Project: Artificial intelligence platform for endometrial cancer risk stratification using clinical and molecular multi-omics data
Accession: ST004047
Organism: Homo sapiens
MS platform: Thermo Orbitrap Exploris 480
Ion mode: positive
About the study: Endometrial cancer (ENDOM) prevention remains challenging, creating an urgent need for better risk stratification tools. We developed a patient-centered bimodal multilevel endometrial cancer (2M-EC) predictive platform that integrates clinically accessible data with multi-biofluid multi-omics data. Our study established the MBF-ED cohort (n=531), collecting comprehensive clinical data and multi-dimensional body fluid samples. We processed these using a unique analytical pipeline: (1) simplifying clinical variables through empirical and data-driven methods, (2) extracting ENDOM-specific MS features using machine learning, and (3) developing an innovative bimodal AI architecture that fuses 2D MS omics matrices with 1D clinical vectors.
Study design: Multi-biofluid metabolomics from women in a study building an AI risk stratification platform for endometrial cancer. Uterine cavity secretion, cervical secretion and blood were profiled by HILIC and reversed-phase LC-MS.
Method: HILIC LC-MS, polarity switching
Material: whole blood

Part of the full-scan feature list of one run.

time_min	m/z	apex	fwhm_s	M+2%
0.14	74.096	1.6e7	5	-
0.22	74.096	1.5e7	4	-
0.29	74.096	1.6e7	4	-
0.29	102.128	6.0e6	7	-
0.35	74.096	1.6e7	3	-
0.39	74.096	1.6e7	3	-
0.39	355.048	8.8e6	4	4
0.40	475.297	1.4e7	3	5
0.40	217.017	8.7e6	3	4
0.40	137.060	6.3e6	4	-
0.42	134.060	1.0e7	3	-
0.42	448.106	7.1e6	3	3
0.43	253.195	1.0e7	3	-
0.43	271.206	9.5e6	3	-
0.48	663.453	1.2e8	3	11
0.48	607.391	2.0e7	3	8
0.48	708.511	1.6e7	3	13
0.48	736.542	9.5e6	3	16
0.48	551.328	6.8e6	3	-
0.49	427.378	7.6e7	3	17
0.49	139.112	1.6e7	3	-
0.49	458.384	1.3e7	3	-
0.49	315.253	9.0e6	3	-
0.49	449.360	8.9e6	3	-
0.49	121.101	8.4e6	2	-
0.49	203.128	7.6e6	3	-
0.49	486.415	7.6e6	3	-
0.49	441.357	7.3e6	3	17
0.49	444.404	6.7e6	3	89
0.50	531.407	1.2e8	3	7
0.50	430.379	1.5e7	3	7
0.50	565.403	1.4e7	3	-
0.50	538.444	1.2e7	3	8
0.50	566.408	1.0e7	3	-
0.50	202.078	8.0e6	3	-
0.50	149.023	7.6e6	3	-
0.50	311.248	6.9e6	3	-
0.50	473.318	6.2e6	3	14
0.51	583.414	1.0e7	3	-
0.51	549.409	8.1e6	3	-
0.51	584.420	7.4e6	5	-
0.51	456.368	6.8e6	3	-
0.52	551.423	7.9e6	3	12
0.52	482.381	6.7e6	3	-
0.53	376.259	5.0e8	3	3
0.53	421.317	6.8e7	3	4
0.53	226.180	5.9e7	3	-
0.53	228.196	5.0e7	3	-
0.53	393.286	5.0e7	3	-
0.53	173.132	2.4e7	3	-
0.53	209.154	2.3e7	3	-
0.53	244.191	2.3e7	3	-
0.53	191.143	1.8e7	3	-
0.53	208.170	1.3e7	3	-
0.53	95.086	1.0e7	4	-
0.53	163.148	1.0e7	3	-
0.53	198.185	1.0e7	3	-
0.53	312.159	1.0e7	3	-
0.53	193.159	9.3e6	3	-
0.53	175.148	9.3e6	3	-
0.53	81.070	8.8e6	4	-
0.53	219.174	7.4e6	3	-
0.53	211.169	7.1e6	4	-
0.53	181.159	6.8e6	3	-
0.53	336.311	6.7e6	5	-
0.53	368.316	6.2e6	4	-
0.53	347.315	6.1e6	3	-
0.54	286.144	1.1e8	3	2
0.54	449.348	4.7e7	3	4
0.54	319.284	2.6e7	3	-
0.54	352.321	1.9e7	3	-
0.54	391.341	1.8e7	3	-
0.54	408.368	1.4e7	3	-
0.54	568.427	1.1e7	5	-
0.54	338.342	8.5e6	5	-
0.54	354.337	6.7e6	3	-
0.55	363.310	8.0e7	3	4
0.55	315.134	2.8e7	4	-
0.55	380.337	2.2e7	3	-
0.55	435.368	1.2e7	3	-
0.56	424.363	8.4e7	3	4
0.56	407.336	6.3e7	3	4
0.56	452.394	3.0e7	3	-
0.56	111.092	1.5e7	3	-
0.56	438.378	1.1e7	3	-
0.58	415.211	1.5e8	3	5
0.58	460.269	7.7e7	3	5
0.58	119.086	2.6e7	3	-
0.58	272.259	1.2e7	3	-
0.58	488.300	8.3e6	4	-
0.58	212.020	7.7e6	3	-
0.58	432.238	7.4e6	3	-
0.58	254.248	7.2e6	3	-
0.58	135.080	6.0e6	4	-
0.59	468.389	1.2e8	3	4
0.59	496.420	3.6e7	3	5
0.59	451.363	3.5e7	3	5
0.59	482.405	2.0e7	3	-
0.59	479.394	6.7e6	3	-
0.60	171.149	6.8e7	3	-
0.60	253.170	7.8e6	3	-
0.61	255.207	9.4e7	3	-
0.61	540.447	3.9e7	3	6
0.62	512.415	1.5e8	3	5
0.62	526.431	2.5e7	3	5
0.62	495.389	2.3e7	3	-
0.62	282.057	1.4e7	6	-
0.62	241.191	7.3e6	3	-
0.62	498.400	6.2e6	3	-
0.63	584.473	4.1e7	3	8
0.63	289.118	2.8e7	4	-
0.64	556.441	1.5e8	3	6
0.64	570.457	2.6e7	3	-
0.64	157.133	2.0e7	3	-
0.64	437.374	1.9e7	3	-
0.64	539.415	1.4e7	3	-
0.64	184.060	8.6e6	4	-
0.64	542.426	6.6e6	3	-
0.65	628.499	3.6e7	3	-
0.65	301.075	2.3e7	4	-
0.65	547.160	6.9e6	3	-
0.66	600.468	1.2e8	3	7
0.66	423.169	4.1e7	3	31
0.66	614.483	2.3e7	3	21
0.66	216.196	2.2e7	3	-
0.66	340.285	1.8e7	3	-
0.66	464.384	1.5e7	3	-
0.66	198.185	1.3e7	3	-
0.66	343.086	1.3e7	3	-
0.66	195.088	1.2e7	3	-
0.66	316.284	1.0e7	3	-
0.66	583.441	8.6e6	3	-
0.66	405.159	8.2e6	3	-
0.66	181.159	7.1e6	3	-
0.66	207.092	6.5e6	3	-
0.66	163.148	6.2e6	3	-
0.67	672.526	2.6e7	3	-
0.67	338.269	2.3e7	3	-
0.67	74.096	2.1e7	6	-
0.67	675.530	1.1e7	3	-
0.67	431.206	6.5e6	3	-
0.69	658.509	1.8e7	3	9
0.69	352.248	8.6e6	3	-
0.70	644.494	8.9e7	3	8
0.70	288.254	4.3e7	3	-
0.70	191.082	7.2e6	4	-
0.70	174.079	6.0e6	3	-
0.71	716.552	2.2e7	3	-
0.71	702.536	1.5e7	3	-
0.72	688.520	8.6e7	3	10
0.72	74.096	2.1e7	4	-
0.72	363.216	1.8e7	3	-
0.72	301.118	1.1e7	2	-
0.73	732.546	7.1e7	2	11
0.73	746.562	1.4e7	3	-
0.73	143.118	1.1e7	3	-
0.73	405.373	1.1e7	3	-
0.73	114.091	8.3e6	3	-
0.73	122.071	6.3e6	3	-
0.74	439.164	2.4e7	3	-
0.74	307.227	2.3e7	2	-
0.74	299.139	1.7e7	3	-
0.74	804.604	1.3e7	2	-
0.74	413.305	1.1e7	2	-
0.74	441.161	8.1e6	3	-
0.74	207.092	6.1e6	2	-
0.75	776.572	3.5e7	2	-
0.76	577.482	2.5e7	3	-
0.76	279.232	2.3e7	4	-
0.76	559.472	2.2e7	3	-
0.76	575.466	2.0e7	4	-
0.76	547.218	1.8e7	3	-
0.76	557.456	1.3e7	3	-
0.76	561.487	8.0e6	4	-
0.77	758.569	1.7e9	3	18
0.77	782.568	1.4e9	2	-
0.77	806.568	8.8e8	3	-
0.77	784.582	6.1e8	2	-
0.77	808.582	4.0e8	2	-
0.77	786.599	2.9e8	2	13
0.77	810.599	2.3e8	2	21
0.77	780.552	1.8e8	2	-
0.77	184.073	1.4e8	2	-
0.77	756.553	1.4e8	2	-
0.77	834.599	9.0e7	2	-
0.77	290.269	8.4e7	3	-
0.77	768.589	6.0e7	2	24
0.77	86.953	5.4e7	2	-
0.77	804.552	5.3e7	3	-
0.77	766.574	5.2e7	2	-
0.77	100.076	4.6e7	6	-
0.77	792.590	4.5e7	3	-
0.77	795.608	3.8e7	2	-
0.77	833.588	3.5e7	2	-
0.77	89.619	3.4e7	2	-
0.77	84.398	3.2e7	3	-
0.77	730.538	3.1e7	3	-
0.77	87.064	2.7e7	2	-
0.77	742.574	1.9e7	2	-
0.77	754.538	1.7e7	2	-
